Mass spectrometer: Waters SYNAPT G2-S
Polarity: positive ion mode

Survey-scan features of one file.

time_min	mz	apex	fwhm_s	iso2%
2.02	173.073	2.5e2	41	-
2.02	166.951	2.4e2	11	-
2.02	241.882	2.2e2	20	-
2.02	160.957	1.9e2	7	-
2.02	78.978	1.6e2	5	-
2.02	407.242	1.2e2	16	-
2.02	178.905	9.7e1	13	-
2.04	94.954	1.8e2	11	-
2.04	262.857	8.6e1	18	-
2.06	139.957	2.6e2	14	-
2.06	413.270	2.2e2	13	-
2.06	220.930	1.4e2	15	-
2.06	103.949	1.3e2	12	-
2.08	384.270	3.0e2	8	-
2.08	116.969	2.8e2	10	-
2.08	101.957	2.1e2	5	-
2.08	172.127	1.8e2	12	-
2.08	302.078	1.5e2	22	-
2.08	170.091	1.3e2	17	-
2.12	195.906	3.5e2	13	-
2.12	114.964	2.4e2	10	-
2.12	270.914	1.5e2	13	-
2.12	163.105	1.5e2	17	-
2.12	213.887	1.4e2	16	-
2.12	150.907	1.1e2	13	-
2.14	312.329	2.7e2	7	-
2.14	309.186	1.9e2	16	-
2.14	140.988	1.1e2	18	-
2.14	88.974	1.0e2	10	-
2.16	190.942	1.7e2	8	-
2.16	174.143	1.6e2	17	-
2.16	94.959	1.5e2	29	-
2.16	152.974	1.4e2	12	-
2.18	158.969	1.9e2	12	-
2.18	116.021	1.9e2	11	-
2.18	111.084	1.5e2	16	-
2.18	250.115	1.1e2	15	-
2.20	141.977	3.7e2	12	-
2.20	161.006	2.8e2	15	-
2.20	154.976	2.6e2	28	-
2.20	136.915	2.4e2	11	-
2.20	120.004	2.3e2	17	-
2.20	143.953	2.0e2	13	-
2.20	164.123	1.7e2	12	-
2.20	293.108	1.7e2	44	-
2.20	122.054	1.6e2	10	-
2.22	119.080	2.0e2	7	-
2.22	118.079	1.9e2	47	-
2.22	282.904	1.8e2	12	-
2.22	192.934	1.5e2	16	-
2.22	202.889	1.5e2	7	-
2.22	218.863	1.4e2	11	-
2.22	93.967	1.3e2	18	-
2.24	192.944	3.3e2	6	-
2.24	191.940	2.8e2	17	-
2.24	200.137	2.4e2	8	-
2.24	168.949	1.9e2	36	-
2.24	247.890	1.9e2	17	-
2.26	114.958	3.3e2	16	-
2.26	197.124	2.4e2	19	-
2.26	236.936	1.9e2	18	-
2.26	109.962	1.6e2	21	-
2.26	176.978	1.2e2	11	-
2.28	126.981	3.4e2	10	-
2.28	135.074	3.1e2	18	-
2.28	272.875	1.4e2	11	-
2.28	391.266	1.3e2	9	-
2.28	130.001	1.2e2	27	-
2.28	168.008	1.0e2	15	-
2.28	217.101	1.0e2	10	-
2.30	137.958	4.5e2	48	-
2.30	429.247	3.2e2	17	-
2.30	219.932	2.0e2	10	-
2.30	173.925	1.6e2	10	-
2.30	217.855	1.4e2	11	-
2.30	177.942	1.0e2	13	-
2.34	199.145	2.5e2	12	-
2.34	192.140	2.0e2	25	-
2.34	232.938	1.1e2	19	-
2.34	131.996	7.9e1	10	-
2.36	204.112	2.7e2	9	-
2.36	172.972	2.2e2	20	-
2.36	194.937	1.5e2	10	-
2.39	179.913	1.9e2	9	-
2.39	157.997	1.1e2	12	-
2.39	60.979	9.1e1	10	-
2.41	270.917	1.5e2	10	-
2.41	191.914	1.5e2	31	-
2.41	131.943	1.2e2	12	-
2.43	100.925	2.6e2	16	-
2.43	176.981	2.5e2	9	-
2.43	241.880	1.9e2	15	-
2.43	138.957	1.7e2	16	-
2.43	150.908	1.6e2	17	-
2.43	168.992	1.4e2	12	-
2.43	179.058	1.4e2	26	-
2.43	186.934	1.2e2	16	-
2.43	134.020	1.0e2	12	-
2.43	212.970	7.8e1	12	-
2.45	142.956	4.2e2	9	-
2.45	195.997	2.5e2	15	-
2.45	91.047	1.8e2	15	-
2.45	197.122	1.8e2	14	-
2.47	193.926	2.9e2	22	-
2.47	142.961	2.4e2	15	-
2.47	279.863	1.1e2	12	-
2.47	201.880	1.1e2	15	-
2.47	335.868	8.1e1	9	-
2.49	105.026	2.6e2	10	-
2.49	140.062	1.5e2	17	-
2.49	179.102	1.5e2	20	-
2.49	182.025	1.3e2	12	-
2.51	171.143	5.1e2	28	-
2.51	89.064	1.5e2	15	-
2.51	166.990	9.8e1	12	-
2.55	413.273	3.6e2	10	-
2.55	280.871	2.3e2	12	-
2.55	170.091	2.2e2	27	-
2.55	78.978	1.9e2	11	-
2.55	281.099	1.8e2	11	-
2.55	240.881	9.8e1	14	-
2.57	151.916	3.2e2	15	-
2.57	130.001	1.7e2	15	-
2.57	143.955	1.5e2	15	-
2.57	86.011	1.3e2	45	-
2.59	229.137	2.0e2	52	-
2.59	270.884	9.3e1	10	-
2.61	268.910	2.8e2	24	-
2.61	195.908	2.8e2	32	-
2.61	312.325	2.8e2	26	-
2.61	174.146	2.2e2	5	-
2.61	295.088	1.1e2	22	-
2.61	182.978	9.5e1	13	-
2.61	282.904	6.8e1	10	-
2.63	168.008	8.4e1	5	-
2.65	172.128	3.0e2	35	-
2.65	149.017	2.7e2	30	-
2.65	199.175	2.5e2	21	-
2.65	214.137	2.0e2	15	-
2.65	192.143	1.7e2	9	-
2.67	200.141	4.5e2	51	-
2.69	93.967	1.6e2	8	-
2.69	94.958	1.4e2	14	-
2.69	250.115	1.2e2	6	-
2.71	191.933	3.4e2	11	-
2.71	284.240	3.1e2	10	-
2.71	168.949	2.4e2	10	-
2.71	197.124	2.4e2	10	-
2.71	109.962	2.1e2	15	-
2.71	152.974	1.5e2	18	-
2.76	301.075	4.3e2	14	-
2.76	122.053	2.2e2	19	-
2.76	114.964	1.5e2	8	-
2.78	181.102	1.6e2	10	-
2.78	317.049	1.2e2	10	-
2.78	270.888	1.1e2	17	-
2.80	312.330	2.9e2	18	-
2.80	177.943	1.9e2	16	-
2.81	171.147	4.0e2	8	-
2.81	293.110	2.2e2	4	-
2.81	156.956	1.6e2	26	-
2.81	219.936	1.6e2	10	-
2.83	100.925	3.0e2	11	-
2.83	236.935	2.1e2	13	-
2.83	209.978	2.1e2	25	-
2.83	179.061	1.9e2	14	-
2.83	193.927	1.8e2	4	-
2.83	140.954	1.8e2	11	-
2.83	178.986	1.2e2	13	-
2.84	192.940	2.2e2	5	-
2.84	207.981	1.2e2	13	-
2.86	154.984	2.1e2	14	-
2.86	70.934	1.6e2	14	-
2.86	120.004	1.5e2	27	-
2.88	114.957	2.7e2	15	-
2.88	126.982	2.1e2	11	-
2.88	124.948	2.0e2	8	-
2.88	177.123	1.9e2	12	-
2.88	116.022	1.5e2	15	-
2.88	276.908	1.4e2	14	-
2.88	88.946	1.3e2	11	-
2.88	145.030	1.1e2	9	-
2.88	162.095	9.5e1	11	-
2.91	141.931	2.7e2	10	-
2.91	114.961	2.1e2	17	-
2.91	131.075	1.8e2	9	-
2.91	103.948	1.5e2	21	-
2.91	193.929	1.2e2	8	-
2.91	138.982	1.1e2	19	-
2.95	246.859	3.1e2	28	-
2.95	163.033	2.6e2	17	-
2.95	184.880	2.0e2	17	-
2.95	152.971	1.5e2	9	-
2.95	79.047	8.2e1	9	-
2.97	311.202	9.7e1	10	-
2.97	141.974	9.4e1	8	-
2.99	98.963	4.7e2	8	-
2.99	161.006	3.6e2	9	-
2.99	151.917	1.9e2	10	-
2.99	281.099	1.7e2	16	-
